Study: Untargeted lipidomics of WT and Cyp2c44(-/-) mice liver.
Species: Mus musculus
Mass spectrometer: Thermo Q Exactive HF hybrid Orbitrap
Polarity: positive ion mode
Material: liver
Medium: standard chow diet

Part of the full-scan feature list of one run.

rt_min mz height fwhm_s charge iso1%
6.36 680.450 1.5e6 5 1 46
6.36 660.363 1.4e6 5 - -
6.36 676.452 1.3e6 6 - -
6.36 300.986 1.1e6 6 - -
6.36 463.374 1.0e6 5 - -
6.37 736.477 5.3e6 5 1 47
6.37 758.459 4.0e6 4 1 46
6.37 442.389 4.0e6 5 1 30
6.37 498.414 3.1e6 6 1 30
6.37 722.498 2.6e6 5 1 46
6.37 630.374 2.4e6 6 1 29
6.37 339.141 2.2e6 5 - -
6.37 341.157 2.2e6 5 - -
6.37 397.183 2.0e6 5 - -
6.37 638.438 2.0e6 4 - -
6.37 924.522 1.9e6 5 - -
6.37 381.189 1.5e6 4 - -
6.37 297.131 1.5e6 5 - -
6.37 329.157 1.4e6 3 - -
6.37 690.433 1.2e6 12 - -
6.37 422.411 1.2e6 9 - -
6.37 399.199 1.2e6 4 - -
6.37 309.131 1.2e6 4 - -
6.37 416.372 1.1e6 4 - -
6.37 203.223 1.1e6 7 - -
6.37 325.126 1.1e6 4 - -
6.37 383.167 1.1e6 4 - -
6.37 395.167 1.1e6 4 - -
6.39 712.455 3.5e6 5 1 32
6.39 876.536 2.7e6 13 1 42
6.39 654.400 2.2e6 5 - -
6.39 748.479 2.2e6 4 - -
6.39 668.415 1.7e6 4 - -
6.39 506.419 1.6e6 5 - -
6.39 874.522 1.6e6 5 1 38
6.39 586.386 1.5e6 4 - -
6.39 690.397 9.4e5 4 - -
6.41 634.426 8.2e6 4 1 42
6.41 532.336 8.0e6 4 1 31
6.41 510.355 6.9e6 4 1 30
6.41 520.279 5.0e6 9 1 27
6.41 1005.689 2.4e6 5 1 63
6.41 414.304 2.1e6 4 - -
6.41 548.310 1.4e6 4 - -
6.41 384.383 1.1e6 4 - -
6.42 348.290 2.3e6 6 - -
6.42 483.368 9.9e5 3 - -
6.43 1444.955 6.2e6 5 1 85
6.43 308.295 2.7e6 4 - -
6.45 1255.807 1.8e6 3 1 86
6.46 481.247 9.7e6 4 - -
6.46 700.454 7.0e6 6 1 41
6.46 552.400 4.0e6 5 - -
6.46 962.560 3.9e6 7 - -
6.46 822.552 3.4e6 4 1 40
6.46 442.351 2.2e6 3 - -
6.46 900.523 2.1e6 13 - -
6.46 796.475 1.9e6 4 - -
6.46 1146.774 1.8e6 3 - -
6.46 510.452 1.4e6 9 - -
6.46 732.483 1.3e6 4 - -
6.46 672.387 1.3e6 8 - -
6.46 518.321 1.2e6 8 - -
6.46 808.476 1.1e6 4 - -
6.47 357.300 8.7e6 4 - -
6.47 341.305 7.3e6 12 1 23
6.47 814.561 6.6e6 6 1 47
6.47 904.555 6.6e6 5 1 46
6.47 989.657 6.3e6 4 1 59
6.47 374.326 6.3e6 4 - -
6.47 860.494 5.7e6 5 1 47
6.47 442.389 5.5e6 4 1 29
6.47 880.560 5.3e6 7 1 47
6.47 853.544 5.3e6 8 - -
6.47 652.419 5.0e6 5 1 39
6.47 463.303 4.9e6 8 - -
6.47 464.313 4.1e6 8 1 40
6.47 470.420 4.1e6 10 1 30
6.47 896.567 4.1e6 5 1 56
6.47 453.393 3.8e6 10 1 27
6.47 844.536 3.6e6 7 1 52
6.47 419.349 3.2e6 6 - -
6.47 339.289 3.1e6 5 - -
6.47 684.423 3.1e6 4 1 39
6.47 344.262 3.0e6 3 - -
6.47 638.403 2.8e6 4 - -
6.47 886.548 2.8e6 6 1 76
6.47 928.556 2.7e6 6 1 49
6.47 714.472 2.7e6 5 1 49
6.47 662.440 2.6e6 4 - -
6.47 388.305 2.2e6 3 - -
6.47 898.582 2.2e6 6 1 50
6.47 475.376 2.2e6 8 - -
6.47 808.570 2.0e6 5 1 39
6.47 618.376 1.6e6 5 - -
6.47 522.354 1.6e6 4 - -
6.47 884.527 1.4e6 5 - -
6.47 931.575 1.3e6 8 - -
6.47 592.360 1.3e6 4 - -
6.47 698.522 1.3e6 5 - -
6.47 826.484 1.3e6 5 - -
6.47 439.415 1.2e6 8 - -
6.47 1061.677 1.2e6 3 - -
6.47 746.461 1.2e6 3 - -
6.47 452.249 1.2e6 7 - -
6.47 760.513 1.2e6 3 - -
6.47 448.253 1.1e6 9 - -
6.47 804.502 1.0e6 4 - -
6.47 465.407 9.6e5 4 - -
6.49 458.347 7.6e6 5 1 28
6.49 680.450 6.9e6 4 1 38
6.49 414.394 6.2e6 4 - -
6.49 397.367 6.1e6 4 - -
6.49 666.434 5.4e6 4 1 40
6.49 369.240 5.2e6 4 1 21
6.49 313.274 4.9e6 4 - -
6.49 530.321 4.2e6 4 - -
6.49 810.492 4.1e6 5 1 49
6.49 634.408 3.3e6 3 - -
6.49 798.529 3.3e6 7 1 57
6.49 408.395 3.1e6 14 - -
6.49 816.536 3.0e6 4 1 61
6.49 796.513 2.9e6 5 1 48
6.49 718.255 2.9e6 3 - -
6.49 748.452 2.5e6 3 - -
6.49 676.419 2.3e6 4 - -
6.49 750.492 2.3e6 5 - -
6.49 658.408 2.0e6 6 - -
6.49 314.342 1.9e6 4 - -
6.49 584.489 1.8e6 6 - -
6.49 686.402 1.7e6 5 - -
6.49 692.450 1.6e6 4 - -
6.49 467.410 1.6e6 5 - -
6.49 303.231 1.5e6 5 - -
6.49 586.505 1.5e6 7 - -
6.49 810.530 1.5e6 6 - -
6.49 594.377 1.5e6 7 - -
6.49 772.477 1.2e6 5 - -
6.49 328.321 1.2e6 4 - -
6.49 451.377 1.1e6 4 - -
6.49 474.415 1.1e6 5 - -
6.49 537.451 1.0e6 12 - -
6.49 404.227 9.8e5 9 - -
6.50 298.274 9.7e6 5 1 17
6.50 688.455 7.3e6 4 1 43
6.50 856.571 7.2e6 6 1 50
6.50 644.393 6.7e6 5 1 34
6.50 683.545 5.2e6 4 1 54
6.50 806.554 4.0e6 5 1 46
6.50 514.446 3.5e6 6 1 30
6.50 432.332 3.1e6 4 - -
6.50 285.221 2.7e6 5 - -
6.50 392.228 2.7e6 8 - -
6.50 672.422 2.4e6 5 - -
6.50 606.377 2.2e6 3 - -
6.50 886.502 1.8e6 3 - -
6.50 864.569 1.4e6 4 - -
6.50 492.280 1.4e6 6 - -
6.50 383.352 1.4e6 5 - -
6.50 760.477 1.3e6 4 - -
6.50 542.441 1.3e6 7 - -
6.50 525.450 1.3e6 3 - -
6.50 794.497 1.2e6 6 - -
6.50 484.959 1.2e6 7 - -
6.50 716.413 1.2e6 4 - -
6.50 300.289 1.2e6 6 - -
6.50 478.353 1.2e6 9 - -
6.50 237.083 1.1e6 16 - -
6.50 439.378 1.1e6 7 - -
6.50 479.710 1.1e6 7 - -
6.50 450.269 1.0e6 14 - -
6.50 558.473 1.0e6 7 - -
6.50 432.259 1.0e6 7 - -
6.50 600.484 9.9e5 5 - -
6.50 596.487 9.9e5 9 - -
6.51 903.544 6.7e6 7 - -
6.51 804.540 6.6e6 6 1 47
6.51 828.503 6.6e6 4 1 50
6.51 648.424 5.7e6 5 1 37
6.51 686.440 5.6e6 4 1 36
6.51 934.530 5.1e6 5 1 55
6.51 748.513 4.8e6 4 1 49
6.51 694.466 4.4e6 4 - -
6.51 862.553 3.3e6 6 1 47
6.51 334.186 3.3e6 88 - -
6.51 370.278 3.2e6 4 1 35
6.51 632.394 3.0e6 4 - -
6.51 554.478 2.9e6 12 1 44
6.51 836.498 2.8e6 4 - -
6.51 608.357 2.7e6 5 - -
6.51 930.571 2.6e6 6 - -
6.51 738.468 2.2e6 7 1 54
6.51 873.570 2.2e6 7 1 83
6.51 572.488 2.2e6 7 1 43
6.51 479.410 2.1e6 9 - -
6.51 570.474 2.0e6 6 - -
6.51 376.233 1.9e6 17 - -
6.51 920.513 1.8e6 4 1 54
6.51 826.525 1.7e6 7 1 55
6.51 540.461 1.7e6 8 - -
6.51 380.228 1.6e6 7 - -
6.51 562.386 1.6e6 4 - -
6.51 758.573 1.6e6 7 1 58
6.51 598.504 1.6e6 6 - -
6.51 628.516 1.6e6 6 - -
6.51 433.331 1.5e6 7 - -
6.51 408.223 1.5e6 6 - -
6.51 890.578 1.4e6 5 - -
6.51 938.563 1.4e6 6 - -
6.51 349.273 1.4e6 4 - -
6.51 526.447 1.3e6 7 - -
6.51 622.374 1.3e6 9 - -
6.51 586.469 1.3e6 6 - -
6.51 912.563 1.3e6 5 - -
6.51 365.342 1.3e6 9 - -
6.51 420.259 1.2e6 14 - -
6.51 395.314 1.2e6 3 - -
6.51 670.408 1.2e6 5 - -
6.51 396.383 1.2e6 3 - -
6.51 614.499 1.2e6 7 - -
6.51 496.435 1.2e6 9 - -
6.51 560.415 1.1e6 6 - -
6.51 490.374 1.1e6 11 - -
6.51 374.217 1.0e6 55 - -
6.51 381.336 1.0e6 11 - -
6.51 640.516 1.0e6 8 - -
6.51 530.443 1.0e6 3 - -
6.51 332.207 9.8e5 81 - -
6.51 437.398 9.8e5 9 - -
6.51 455.410 9.7e5 10 - -
6.51 592.395 9.5e5 3 - -
6.52 832.571 9.4e6 5 1 43
6.52 846.551 9.0e6 9 1 43
6.52 828.540 7.7e6 6 1 48
6.52 848.566 6.1e6 7 1 51
6.52 450.358 5.8e6 4 1 26
6.52 838.561 4.9e6 6 1 52
6.52 836.545 3.8e6 7 1 45
6.52 534.334 3.7e6 2 - -
6.52 481.425 3.4e6 13 - -
6.52 496.358 3.3e6 5 - -
6.52 524.467 3.2e6 5 - -
6.52 752.487 2.6e6 3 - -
6.52 786.530 2.3e6 5 - -
6.52 437.287 2.3e6 6 - -
6.52 458.420 2.0e6 5 - -
6.52 894.546 1.8e6 12 - -
6.52 384.383 1.8e6 4 - -
6.52 963.566 1.7e6 7 - -
6.52 466.353 1.6e6 3 - -
6.52 772.514 1.6e6 5 - -
6.52 461.362 1.5e6 9 - -
6.52 436.254 1.5e6 29 - -
6.52 547.434 1.5e6 7 - -
6.52 468.404 1.4e6 7 - -
6.52 481.313 1.3e6 6 - -
6.52 472.364 1.3e6 5 - -
6.52 529.423 1.2e6 5 - -
6.52 610.506 1.2e6 7 - -
6.52 477.392 1.2e6 7 - -
6.52 364.197 1.0e6 4 - -
6.52 523.360 1.0e6 3 - -
6.52 589.445 1.0e6 7 - -
6.52 449.398 1.0e6 29 - -
6.52 507.440 9.4e5 9 - -
6.52 882.582 9.3e5 6 - -
6.54 503.407 6.4e6 5 1 34
6.54 455.313 4.9e6 3 - -
6.54 508.376 4.3e6 5 1 35
6.54 868.535 3.2e6 9 1 47
6.54 353.157 2.9e6 6 - -
6.54 397.183 2.8e6 5 - -
6.54 341.157 2.5e6 5 - -
6.54 339.142 2.4e6 6 - -
6.54 892.531 2.2e6 4 - -
6.54 295.115 2.2e6 5 - -
6.54 385.184 2.1e6 7 - -
6.54 519.402 2.1e6 8 - -
6.54 381.189 2.0e6 8 - -
6.54 455.224 1.9e6 8 - -
6.54 577.445 1.8e6 7 - -
6.54 369.152 1.8e6 7 - -
6.54 559.433 1.8e6 8 - -
6.54 411.199 1.7e6 8 - -
6.54 399.200 1.7e6 8 - -
6.54 441.210 1.6e6 7 - -
6.54 486.414 1.6e6 8 - -
6.54 425.214 1.6e6 8 - -
6.54 355.173 1.5e6 8 - -
6.54 383.168 1.4e6 4 - -
6.54 413.178 1.4e6 3 - -
6.54 297.131 1.4e6 8 - -
6.54 489.392 1.3e6 12 - -
6.54 519.381 1.3e6 3 - -
6.54 451.303 1.3e6 3 - -
6.54 505.425 1.2e6 3 - -
6.54 309.131 1.2e6 3 - -
6.54 415.194 1.2e6 8 - -
6.54 505.387 1.2e6 8 - -
6.54 329.158 1.2e6 3 - -
6.54 439.230 1.2e6 8 - -
6.54 367.173 1.2e6 8 - -
6.54 453.209 1.2e6 3 - -
6.54 860.539 1.2e6 11 - -
6.54 363.287 1.2e6 3 - -
6.54 427.194 1.2e6 7 - -
6.54 499.250 1.1e6 3 - -
6.54 323.147 1.1e6 3 - -
6.54 369.189 1.1e6 3 - -
6.54 561.450 1.1e6 8 - -
6.54 477.319 1.1e6 3 - -
6.54 463.376 1.1e6 3 - -
6.54 443.226 1.1e6 5 - -
6.54 471.220 1.0e6 3 - -
6.54 343.173 1.0e6 5 - -
6.54 311.110 1.0e6 6 - -
6.54 565.371 1.0e6 3 - -
6.54 337.162 1.0e6 3 - -
6.54 457.241 1.0e6 5 - -
6.54 325.126 9.8e5 6 - -
6.54 409.184 9.6e5 3 - -
6.54 357.152 9.6e5 4 - -
6.55 369.298 3.1e6 3 - -
6.55 217.018 2.6e6 4 - -
6.55 395.256 1.5e6 4 - -
6.55 591.386 1.3e6 4 - -
6.55 531.365 9.4e5 4 - -
6.56 456.332 4.6e6 5 - -
6.56 439.305 3.6e6 4 - -
6.56 477.262 3.4e6 4 1 33
6.56 411.311 2.5e6 5 - -
6.56 433.288 2.0e6 4 - -
6.58 358.332 3.4e6 13 1 23
6.60 480.382 6.3e6 5 1 28
6.60 228.196 3.3e6 5 - -
6.60 370.295 2.1e6 6 - -
6.60 392.277 2.0e6 4 - -
6.60 408.308 1.8e6 8 - -
6.60 244.191 1.6e6 4 - -
6.61 484.436 2.9e6 8 1 35
6.61 632.394 1.7e6 5 - -
6.61 451.415 1.1e6 6 - -
6.63 662.441 5.4e6 6 1 37
6.63 664.457 3.8e6 6 1 35
6.63 441.304 3.2e6 4 - -
6.63 710.438 1.8e6 5 - -
6.63 776.510 1.5e6 5 1 46
6.63 684.425 1.4e6 6 1 42
6.63 340.394 1.4e6 5 - -
6.65 490.308 9.6e6 4 1 32
6.65 473.282 8.0e6 4 1 31
6.65 829.544 3.9e6 7 - -
6.65 404.315 2.2e6 6 - -
6.65 674.492 1.6e6 4 - -
6.65 722.438 1.3e6 4 - -
6.66 454.389 5.8e6 5 - -
6.66 470.246 4.5e6 6 1 24
6.66 546.352 3.2e6 8 1 33
6.66 850.524 3.0e6 6 1 49
6.66 453.220 2.9e6 6 1 30
6.66 491.339 2.2e6 5 - -
6.66 480.404 2.1e6 6 - -
6.66 892.533 1.9e6 8 1 51
6.66 381.373 1.4e6 5 - -
6.66 465.319 1.2e6 7 - -
6.68 508.413 6.6e6 5 1 29
6.68 435.420 3.3e6 6 1 31
6.68 453.430 2.6e6 5 - -
6.68 335.271 1.4e6 13 - -
6.68 447.308 1.2e6 6 - -
6.69 530.394 3.6e6 5 1 30
6.71 842.495 6.5e6 4 1 41
6.71 430.331 3.3e6 4 - -
6.71 528.462 2.9e6 10 1 39
6.71 876.538 1.6e6 9 1 53
6.71 802.525 1.4e6 7 1 49
6.71 518.320 1.1e6 6 - -
6.71 511.435 1.1e6 10 - -
6.73 700.455 2.9e6 10 1 39
6.73 533.417 2.3e6 12 1 30
6.73 479.334 2.2e6 4 - -
6.73 668.391 1.5e6 4 - -
6.74 466.329 9.8e6 5 1 30
6.74 678.472 5.0e6 5 1 39
6.74 474.379 3.0e6 6 - -
6.74 568.494 1.9e6 15 1 41
6.76 517.367 8.0e6 4 1 31
6.76 628.196 5.1e6 4 1 58
6.76 670.424 3.3e6 3 - -
6.76 438.334 1.8e6 4 - -
6.78 468.441 7.3e6 7 1 33
6.78 480.441 2.1e6 5 - -
6.78 714.473 1.7e6 4 - -
6.79 458.347 1.9e6 14 - -
6.79 374.309 1.3e6 4 - -
6.81 762.493 8.9e6 5 1 44
6.81 581.339 2.4e6 4 - -
6.81 766.504 2.4e6 5 - -
6.81 413.320 2.0e6 4 - -
6.81 414.321 1.0e6 16 - -
